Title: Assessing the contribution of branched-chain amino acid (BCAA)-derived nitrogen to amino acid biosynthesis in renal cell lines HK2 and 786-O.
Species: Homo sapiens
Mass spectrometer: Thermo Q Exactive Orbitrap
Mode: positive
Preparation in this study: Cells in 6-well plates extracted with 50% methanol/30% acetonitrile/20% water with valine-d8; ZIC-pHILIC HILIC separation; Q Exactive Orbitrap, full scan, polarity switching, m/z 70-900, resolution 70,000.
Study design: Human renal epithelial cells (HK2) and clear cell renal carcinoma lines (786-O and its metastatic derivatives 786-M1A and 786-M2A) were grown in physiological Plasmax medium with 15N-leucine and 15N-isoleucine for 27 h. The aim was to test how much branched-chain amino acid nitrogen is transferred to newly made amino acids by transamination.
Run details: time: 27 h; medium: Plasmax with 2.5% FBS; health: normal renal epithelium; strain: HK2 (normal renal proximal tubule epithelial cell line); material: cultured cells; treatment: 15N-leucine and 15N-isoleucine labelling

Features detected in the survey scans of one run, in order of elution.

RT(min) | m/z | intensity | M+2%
11.09 | 408.367 | 1.5e5 | -
11.09 | 237.169 | 1.4e5 | -
11.09 | 275.257 | 1.3e5 | -
11.09 | 172.133 | 1.2e5 | -
11.11 | 148.096 | 2.2e5 | -
11.11 | 207.158 | 1.8e5 | -
11.11 | 199.990 | 1.6e5 | -
11.13 | 123.040 | 4.0e5 | -
11.13 | 236.112 | 2.6e5 | -
11.13 | 363.186 | 2.0e5 | -
11.15 | 124.999 | 1.3e6 | -
11.15 | 84.044 | 1.3e6 | -
11.15 | 184.095 | 9.1e5 | -
11.15 | 184.053 | 8.6e5 | -
11.15 | 184.058 | 8.1e5 | -
11.15 | 97.991 | 7.1e5 | -
11.15 | 184.106 | 6.5e5 | -
11.15 | 381.149 | 4.4e5 | -
11.15 | 345.104 | 3.3e5 | -
11.15 | 360.149 | 2.9e5 | -
11.15 | 537.164 | 2.3e5 | -
11.15 | 184.111 | 2.3e5 | -
11.15 | 389.109 | 1.9e5 | -
11.17 | 576.191 | 6.5e5 | -
11.17 | 232.039 | 3.2e5 | -
11.17 | 421.109 | 1.0e5 | -
11.19 | 98.984 | 1.3e6 | -
11.19 | 184.139 | 1.2e6 | -
11.19 | 573.096 | 2.5e5 | -
11.19 | 392.286 | 2.4e5 | -
11.19 | 280.091 | 2.2e5 | -
11.19 | 449.131 | 1.3e5 | -
11.19 | 343.122 | 1.1e5 | -
11.21 | 222.028 | 1.2e6 | -
11.21 | 340.027 | 7.9e5 | -
11.21 | 548.170 | 7.0e5 | -
11.21 | 656.250 | 3.5e5 | -
11.21 | 578.225 | 3.3e5 | -
11.21 | 366.023 | 1.1e5 | -
11.21 | 439.123 | 1.0e5 | -
11.23 | 427.105 | 8.6e5 | -
11.23 | 263.049 | 8.1e5 | -
11.23 | 339.107 | 6.2e5 | -
11.23 | 140.010 | 5.2e5 | -
11.23 | 449.086 | 3.9e5 | -
11.23 | 419.137 | 3.7e5 | -
11.23 | 399.131 | 3.5e5 | -
11.23 | 325.609 | 3.2e5 | -
11.26 | 188.175 | 8.5e5 | -
11.26 | 495.119 | 7.1e5 | -
11.26 | 104.107 | 4.4e5 | -
11.26 | 600.206 | 3.5e5 | -
11.26 | 433.115 | 3.5e5 | -
11.26 | 166.026 | 2.9e5 | -
11.26 | 336.139 | 2.8e5 | -
11.26 | 361.089 | 2.8e5 | -
11.26 | 297.587 | 1.3e5 | -
11.26 | 171.108 | 1.2e5 | -
11.26 | 237.195 | 1.1e5 | -
11.28 | 98.984 | 1.3e6 | -
11.28 | 628.228 | 5.5e5 | -
11.28 | 187.080 | 4.6e5 | -
11.28 | 311.598 | 3.3e5 | -
11.28 | 473.137 | 3.0e5 | -
11.28 | 468.388 | 2.1e5 | -
11.28 | 164.136 | 2.1e5 | -
11.28 | 281.056 | 1.1e5 | -
11.28 | 246.079 | 9.8e4 | -
11.30 | 184.054 | 9.4e5 | -
11.30 | 418.145 | 9.3e5 | -
11.30 | 184.103 | 8.4e5 | -
11.30 | 184.090 | 7.2e5 | -
11.30 | 427.152 | 5.0e5 | -
11.30 | 377.149 | 3.1e5 | -
11.30 | 461.137 | 2.1e5 | -
11.30 | 80.972 | 1.2e5 | -
11.32 | 231.097 | 7.9e5 | -
11.32 | 88.075 | 7.9e5 | -
11.32 | 228.036 | 6.1e5 | -
11.32 | 184.040 | 5.3e5 | -
11.32 | 251.054 | 3.4e5 | -
11.32 | 271.103 | 2.8e5 | -
11.32 | 526.429 | 2.4e5 | -
11.32 | 212.126 | 1.5e5 | -
11.32 | 265.079 | 1.2e5 | -
11.34 | 184.141 | 1.3e6 | -
11.34 | 184.088 | 1.0e6 | -
11.34 | 447.159 | 3.0e5 | -
11.34 | 362.008 | 2.8e5 | -
11.36 | 173.021 | 2.0e5 | -
11.36 | 322.153 | 2.0e5 | -
11.36 | 202.921 | 1.9e5 | -
11.36 | 311.199 | 1.8e5 | -
11.38 | 247.081 | 1.6e5 | -
11.40 | 268.029 | 2.8e5 | -
11.42 | 610.230 | 2.7e5 | -
11.42 | 350.325 | 1.9e5 | -
11.42 | 313.175 | 1.9e5 | -
11.42 | 241.030 | 1.7e5 | -
11.42 | 203.222 | 1.6e5 | -
11.42 | 144.993 | 1.5e5 | -
11.45 | 611.182 | 1.1e5 | -
11.45 | 281.056 | 1.0e5 | -
11.47 | 128.953 | 7.0e5 | -
11.47 | 112.112 | 2.1e5 | -
11.47 | 217.069 | 1.7e5 | -
11.47 | 157.028 | 1.4e5 | -
11.47 | 182.024 | 1.3e5 | -
11.49 | 98.984 | 1.1e6 | -
11.49 | 239.148 | 1.9e5 | -
11.49 | 184.109 | 1.9e5 | -
11.49 | 190.049 | 1.7e5 | -
11.49 | 190.992 | 1.5e5 | -
11.49 | 237.910 | 1.2e5 | -
11.51 | 101.071 | 1.3e6 | -
11.51 | 309.202 | 2.9e5 | -
11.51 | 360.059 | 1.4e5 | -
11.51 | 283.164 | 1.4e5 | -
11.51 | 611.230 | 1.4e5 | -
11.51 | 235.153 | 1.3e5 | -
11.53 | 275.103 | 9.6e5 | -
11.53 | 244.078 | 6.6e5 | -
11.53 | 193.094 | 5.1e5 | -
11.53 | 260.052 | 3.7e5 | -
11.53 | 378.070 | 3.5e5 | -
11.53 | 245.060 | 3.4e5 | -
11.53 | 310.234 | 2.8e5 | -
11.53 | 147.162 | 2.3e5 | -
11.53 | 160.180 | 1.6e5 | -
11.53 | 235.075 | 1.4e5 | -
11.53 | 142.086 | 1.3e5 | -
11.53 | 139.050 | 1.3e5 | -
11.55 | 112.050 | 3.8e5 | -
11.55 | 252.048 | 2.6e5 | -
11.55 | 511.095 | 1.9e5 | -
11.55 | 402.136 | 1.8e5 | -
11.55 | 335.157 | 1.4e5 | -
11.55 | 348.989 | 1.3e5 | -
11.55 | 199.179 | 1.2e5 | -
11.57 | 129.138 | 5.1e5 | -
11.57 | 431.071 | 5.0e5 | -
11.57 | 250.092 | 4.4e5 | -
11.57 | 298.096 | 3.8e5 | -
11.57 | 346.031 | 3.0e5 | -
11.57 | 405.198 | 2.0e5 | -
11.57 | 212.127 | 1.8e5 | -
11.57 | 496.419 | 1.2e5 | -
11.59 | 84.044 | 1.2e6 | -
11.59 | 401.138 | 9.9e5 | -
11.59 | 251.184 | 4.4e5 | -
11.59 | 144.065 | 2.5e5 | -
11.59 | 252.137 | 2.0e5 | -
11.59 | 308.063 | 1.7e5 | -
11.59 | 145.097 | 1.6e5 | -
11.61 | 124.087 | 1.3e6 | -
11.61 | 422.034 | 6.6e5 | -
11.61 | 104.107 | 6.5e5 | -
11.61 | 270.147 | 6.0e5 | -
11.61 | 405.008 | 3.7e5 | -
11.61 | 168.065 | 2.5e5 | -
11.61 | 115.094 | 2.0e5 | -
11.61 | 344.227 | 1.3e5 | -
11.63 | 625.113 | 1.2e6 | 6
11.63 | 98.984 | 1.1e6 | -
11.63 | 630.068 | 7.6e5 | -
11.63 | 212.031 | 6.8e5 | -
11.63 | 138.055 | 5.8e5 | -
11.63 | 427.104 | 3.1e5 | -
11.63 | 253.179 | 2.9e5 | -
11.63 | 400.242 | 1.8e5 | -
11.65 | 263.049 | 9.3e5 | -
11.65 | 343.163 | 4.7e5 | -
11.65 | 315.142 | 2.6e5 | -
11.65 | 166.026 | 2.0e5 | -
11.65 | 87.044 | 2.0e5 | -
11.65 | 133.073 | 1.9e5 | -
11.65 | 332.042 | 1.5e5 | -
11.65 | 418.004 | 9.4e4 | -
11.67 | 114.066 | 1.1e6 | -
11.67 | 423.129 | 7.6e5 | -
11.67 | 184.003 | 7.6e5 | -
11.67 | 445.059 | 6.2e5 | -
11.67 | 184.144 | 4.5e5 | -
11.67 | 136.048 | 3.9e5 | -
11.67 | 312.001 | 3.9e5 | -
11.67 | 195.016 | 3.7e5 | -
11.67 | 194.032 | 3.6e5 | -
11.67 | 467.041 | 2.1e5 | -
11.67 | 634.112 | 1.7e5 | -
11.67 | 452.393 | 1.6e5 | -
11.67 | 84.063 | 1.6e5 | -
11.67 | 270.095 | 1.6e5 | -
11.70 | 213.039 | 1.3e6 | -
11.70 | 417.089 | 5.3e5 | -
11.70 | 348.069 | 4.4e5 | -
11.70 | 445.111 | 4.0e5 | -
11.70 | 90.055 | 3.7e5 | -
11.70 | 325.153 | 2.5e5 | -
11.70 | 291.016 | 2.5e5 | -
11.70 | 251.175 | 2.4e5 | -
